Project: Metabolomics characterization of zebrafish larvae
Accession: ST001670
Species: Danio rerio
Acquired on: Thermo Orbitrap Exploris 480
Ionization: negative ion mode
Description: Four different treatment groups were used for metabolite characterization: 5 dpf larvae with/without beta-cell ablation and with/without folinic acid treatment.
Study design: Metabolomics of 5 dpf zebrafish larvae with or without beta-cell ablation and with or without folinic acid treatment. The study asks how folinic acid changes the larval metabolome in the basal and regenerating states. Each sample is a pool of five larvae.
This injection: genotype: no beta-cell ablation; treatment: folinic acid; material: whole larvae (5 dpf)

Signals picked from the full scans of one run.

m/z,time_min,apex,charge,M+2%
126.965,0.09,3.0e5,-,-
120.032,0.34,1.5e5,-,-
126.965,0.41,2.6e5,-,-
126.965,0.49,2.5e5,-,-
126.965,0.58,2.9e5,-,-
120.032,0.63,1.5e5,-,-
147.959,0.63,9.2e4,-,-
120.032,0.68,1.5e5,-,-
126.965,0.76,2.8e5,-,-
93.021,0.77,6.5e4,-,-
126.965,0.83,2.9e5,-,-
93.021,0.87,6.5e4,-,-
80.002,0.87,6.2e4,-,-
120.032,0.96,1.7e5,-,-
126.965,1.01,3.9e5,-,-
80.002,1.01,6.8e4,-,-
121.029,1.03,9.9e4,-,-
117.020,1.03,9.5e4,-,-
213.056,1.09,6.5e5,1,12
248.973,1.09,5.3e5,-,-
229.051,1.09,3.9e5,-,-
112.986,1.09,3.7e5,-,-
397.108,1.09,1.8e5,-,-
151.040,1.09,1.4e5,-,-
185.061,1.09,1.4e5,-,-
389.309,1.09,1.2e5,1,-
381.113,1.09,1.0e5,-,-
425.103,1.09,9.7e4,-,-
165.041,1.09,9.4e4,-,-
239.060,1.09,8.4e4,-,-
289.087,1.09,8.4e4,-,-
165.019,1.09,6.3e4,-,-
250.064,1.09,6.0e4,-,-
119.035,1.10,6.2e5,1,58
162.893,1.10,5.4e5,-,-
641.091,1.10,3.8e5,-,-
160.893,1.10,3.6e5,-,-
159.894,1.10,3.5e5,-,-
100.934,1.10,3.4e5,-,-
156.895,1.10,3.1e5,-,-
158.939,1.10,2.8e5,-,-
164.895,1.10,2.3e5,-,-
158.893,1.10,2.2e5,-,-
141.017,1.10,2.2e5,-,-
204.904,1.10,2.1e5,-,-
96.970,1.10,1.7e5,-,-
172.958,1.10,1.6e5,-,-
201.905,1.10,1.4e5,-,-
153.869,1.10,1.2e5,-,-
157.123,1.10,1.1e5,-,-
234.820,1.10,1.1e5,-,-
161.914,1.10,1.0e5,-,-
375.294,1.10,7.8e4,-,-
203.905,1.10,7.6e4,-,-
267.233,1.10,7.4e4,-,-
123.902,1.10,7.3e4,-,-
171.139,1.10,7.1e4,-,-
280.785,1.10,6.6e4,-,-
174.947,1.10,6.6e4,-,-
182.010,1.10,6.4e4,-,-
87.045,1.10,6.2e4,-,-
683.101,1.10,6.2e4,-,-
269.249,1.10,5.8e4,-,-
258.818,1.10,5.8e4,-,-
73.029,1.10,5.6e4,-,-
140.986,1.12,5.6e5,-,-
216.854,1.12,5.3e5,-,-
160.935,1.12,4.8e5,-,-
117.929,1.12,4.4e5,1,-
240.871,1.12,4.1e5,-,-
265.075,1.12,3.7e5,1,-
144.923,1.12,3.3e5,-,-
135.895,1.12,3.0e5,-,-
238.870,1.12,2.8e5,-,-
234.872,1.12,2.6e5,-,-
153.992,1.12,2.4e5,-,-
179.038,1.12,2.2e5,-,-
161.894,1.12,2.0e5,-,-
114.934,1.12,2.0e5,-,-
165.023,1.12,1.8e5,-,-
227.202,1.12,1.8e5,-,-
239.871,1.12,1.7e5,-,-
242.873,1.12,1.7e5,-,-
294.831,1.12,1.7e5,-,-
236.870,1.12,1.5e5,-,-
159.939,1.12,1.3e5,-,-
238.913,1.12,1.3e5,-,-
202.903,1.12,1.3e5,-,-
115.921,1.12,1.2e5,-,-
217.854,1.12,1.2e5,-,-
91.004,1.12,1.1e5,-,-
253.217,1.12,1.0e5,-,-
259.819,1.12,8.7e4,-,-
174.887,1.12,8.6e4,-,-
450.869,1.12,8.2e4,-,-
199.170,1.12,8.2e4,-,-
200.904,1.12,7.9e4,-,-
284.953,1.12,7.5e4,-,-
279.233,1.12,7.2e4,-,-
156.001,1.12,5.8e4,-,-
96.009,1.12,5.7e4,-,-
169.834,1.13,6.3e5,-,-
338.795,1.13,5.5e5,-,-
167.837,1.13,4.9e5,-,-
337.796,1.13,4.8e5,-,-
112.986,1.13,4.6e5,1,-
334.798,1.13,4.2e5,1,68
339.796,1.13,3.8e5,-,-
85.004,1.13,3.7e5,-,-
182.989,1.13,3.5e5,-,-
251.059,1.13,3.2e5,-,-
171.832,1.13,3.1e5,-,-
237.871,1.13,2.8e5,-,-
382.843,1.13,2.1e5,-,-
380.842,1.13,1.6e5,-,-
132.868,1.13,1.5e5,-,-
88.004,1.13,1.3e5,-,-
137.892,1.13,1.3e5,-,-
262.819,1.13,1.2e5,-,-
376.844,1.13,1.1e5,-,-
150.042,1.13,1.1e5,-,-
198.905,1.13,1.1e5,-,-
206.906,1.13,9.9e4,-,-
378.843,1.13,9.4e4,-,-
260.818,1.13,8.8e4,-,-
105.019,1.13,8.3e4,-,-
162.982,1.13,7.9e4,-,-
188.952,1.13,7.7e4,-,-
94.981,1.13,6.9e4,-,-
448.869,1.13,6.5e4,-,-
261.819,1.13,6.5e4,-,-
119.017,1.14,8.7e4,-,-
643.089,1.15,8.0e4,-,-
126.965,1.17,3.3e5,-,-
342.798,1.17,3.2e5,1,8
379.843,1.17,1.4e5,-,-
381.843,1.17,1.3e5,-,-
161.936,1.17,6.1e4,-,-
228.994,1.17,6.0e4,-,-
95.025,1.18,1.7e5,-,-
384.845,1.18,9.3e4,1,-
173.829,1.18,8.2e4,-,-
344.040,1.18,6.4e4,-,-
192.911,1.18,6.3e4,-,-
190.949,1.18,6.2e4,-,-
256.820,1.20,6.5e4,-,-
186.031,1.22,2.2e5,-,-
104.025,1.22,1.9e5,-,-
103.015,1.22,6.6e4,-,-
93.009,1.23,5.6e5,-,-
233.155,1.23,9.1e4,-,-
316.890,1.23,7.4e4,-,-
328.045,1.23,5.8e4,-,-
79.030,1.29,3.9e5,-,-
104.043,1.29,1.6e5,-,-
174.982,1.29,1.0e5,-,-
173.004,1.32,1.5e5,-,-
187.024,1.33,1.2e5,-,-
241.031,1.33,8.4e4,-,-
196.903,1.33,6.7e4,-,-
121.016,1.33,6.4e4,-,-
85.004,1.34,5.4e5,-,-
171.027,1.34,1.5e5,-,-
304.979,1.34,1.2e5,-,-
117.929,1.35,3.4e5,-,-
104.025,1.35,2.9e5,-,-
95.025,1.35,2.4e5,-,-
130.957,1.35,1.1e5,-,-
175.001,1.35,7.3e4,-,-
92.928,1.35,7.3e4,-,-
115.004,1.35,6.2e4,-,-
146.926,1.39,6.4e4,-,-
666.086,1.41,1.3e5,1,22
95.025,1.46,2.3e5,-,-
112.986,1.48,4.4e5,-,-
100.934,1.48,2.6e5,-,-
87.009,1.48,6.3e4,-,-
89.024,1.50,8.1e4,-,-
103.015,1.50,7.4e4,-,-
202.965,1.52,1.3e5,-,-
272.883,1.52,8.5e4,-,-
100.961,1.52,5.7e4,-,-
93.021,1.54,9.0e4,-,-
88.004,1.55,4.0e5,-,-
112.986,1.57,4.7e5,-,-
244.985,1.57,5.8e4,-,-
117.929,1.58,3.0e5,-,-
85.004,1.59,6.3e5,-,-
160.999,1.63,1.1e5,-,-
77.015,1.64,6.1e4,-,-
242.986,1.64,6.0e4,-,-
229.069,1.64,5.9e4,-,-
118.927,1.68,8.6e4,-,-
103.015,1.68,8.2e4,-,-
237.953,1.68,6.7e4,-,-
236.953,1.69,3.4e5,-,-
117.929,1.69,3.0e5,-,-
195.906,1.69,1.8e5,-,-
208.935,1.69,1.5e5,-,-
304.979,1.69,1.1e5,-,-
